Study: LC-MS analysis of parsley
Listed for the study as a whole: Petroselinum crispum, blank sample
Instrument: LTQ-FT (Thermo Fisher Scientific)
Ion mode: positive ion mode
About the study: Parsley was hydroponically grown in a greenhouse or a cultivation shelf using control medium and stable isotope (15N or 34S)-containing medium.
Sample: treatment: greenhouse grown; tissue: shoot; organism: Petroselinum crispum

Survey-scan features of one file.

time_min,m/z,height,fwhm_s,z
42.72,690.6401,3.4e4,24,-
42.72,536.3099,3.1e4,14,1
42.72,899.2466,2.8e4,15,1
42.74,541.3223,3.6e4,14,-
42.77,443.1913,4.7e4,16,1
42.77,385.1857,4.1e4,14,1
42.80,413.1078,9.2e4,29,1
42.80,390.1759,6.0e4,15,1
42.80,653.2821,5.4e4,16,1
42.80,425.0926,4.7e4,24,-
42.80,581.6019,4.4e4,9,-
42.80,612.2500,4.0e4,24,1
42.80,934.3927,3.0e4,9,1
42.80,480.4563,2.9e4,11,-
42.84,471.2622,9.6e4,13,1
42.84,506.2881,9.6e4,16,1
42.84,506.3105,3.7e4,11,-
42.84,339.1073,3.6e4,20,-
42.84,526.1785,3.0e4,11,-
42.87,527.2287,1.4e5,15,1
42.87,534.3306,5.5e4,13,1
42.87,511.2547,4.2e4,11,1
42.87,564.1925,3.9e4,23,-
42.87,595.2237,3.3e4,18,-
42.90,462.2731,4.4e4,15,1
42.90,561.3120,4.1e4,15,1
42.90,586.2497,3.8e4,15,1
42.90,599.2682,2.8e4,17,-
42.93,339.1077,3.3e4,22,-
42.93,700.1727,3.0e4,21,-
42.99,449.2383,9.9e4,13,1
42.99,591.3589,5.3e4,13,1
42.99,287.1853,4.4e4,13,-
42.99,892.3455,4.3e4,26,1
42.99,629.3151,3.0e4,11,1
43.02,456.1799,1.4e5,13,1
43.02,460.2754,1.0e5,13,1
43.02,295.1024,3.9e4,23,1
43.02,581.5757,3.7e4,21,-
43.02,946.4872,3.7e4,13,1
43.02,896.3762,3.6e4,15,1
43.02,649.9997,3.4e4,13,-
43.02,610.3466,2.8e4,21,1
43.05,551.1034,6.5e4,21,-
43.05,566.2811,3.3e4,13,-
43.05,942.4555,3.0e4,19,1
43.05,1028.4922,2.8e4,11,1
43.08,513.2543,3.3e4,17,-
43.08,562.2132,2.9e4,17,1
43.12,283.1541,3.9e4,25,1
43.15,445.2069,4.4e4,36,1
43.15,704.2553,3.8e4,14,1
43.18,581.1503,1.4e5,13,1
43.21,784.4543,7.1e4,13,1
43.21,481.2475,4.3e4,36,-
43.21,606.2395,2.9e4,17,1
43.21,639.1558,2.8e4,15,1
43.24,526.2497,4.0e4,21,1
43.28,530.1807,3.7e4,15,1
43.28,738.3762,3.0e4,13,-
43.28,1000.4388,3.0e4,13,1
43.31,429.1392,1.1e5,17,1
43.31,610.2343,9.6e4,23,1
43.31,411.1287,4.9e4,18,1
43.31,827.2247,3.2e4,13,1
43.31,393.1182,3.2e4,15,1
43.31,526.2153,2.9e4,9,-
43.34,369.1181,1.3e5,22,1
43.34,1128.4146,2.8e4,11,1
43.37,581.5834,4.9e4,7,-
43.37,341.1384,3.5e4,11,1
43.37,613.8927,3.4e4,11,-
43.37,480.4405,3.1e4,14,-
43.40,404.1552,9.0e4,20,1
43.40,660.3445,4.7e4,15,1
43.40,861.4334,3.9e4,54,1
43.40,412.2178,3.4e4,19,-
43.40,406.2436,2.8e4,16,-
43.43,643.3175,1.3e5,14,1
43.43,395.1913,5.0e4,21,1
43.43,979.2726,5.0e4,14,1
43.43,480.4324,3.2e4,12,-
43.43,486.2450,3.0e4,7,-
43.43,736.6528,2.9e4,12,-
43.43,690.6141,2.8e4,14,-
43.43,552.4950,2.8e4,8,-
43.46,541.2080,1.2e5,15,1
43.46,581.5935,5.2e4,14,-
43.46,552.5146,3.0e4,21,-
43.46,690.6395,2.9e4,14,-
43.48,307.1023,8.4e4,8,1
43.48,309.1728,6.0e4,15,1
43.48,475.2176,4.8e4,17,-
43.48,526.2034,4.6e4,28,-
43.48,441.2330,3.4e4,14,-
43.48,653.2824,3.3e4,17,1
43.48,548.3103,3.2e4,14,1
43.48,858.3773,2.8e4,19,-
43.48,551.1401,2.8e4,15,-
43.51,695.2490,8.7e4,14,1
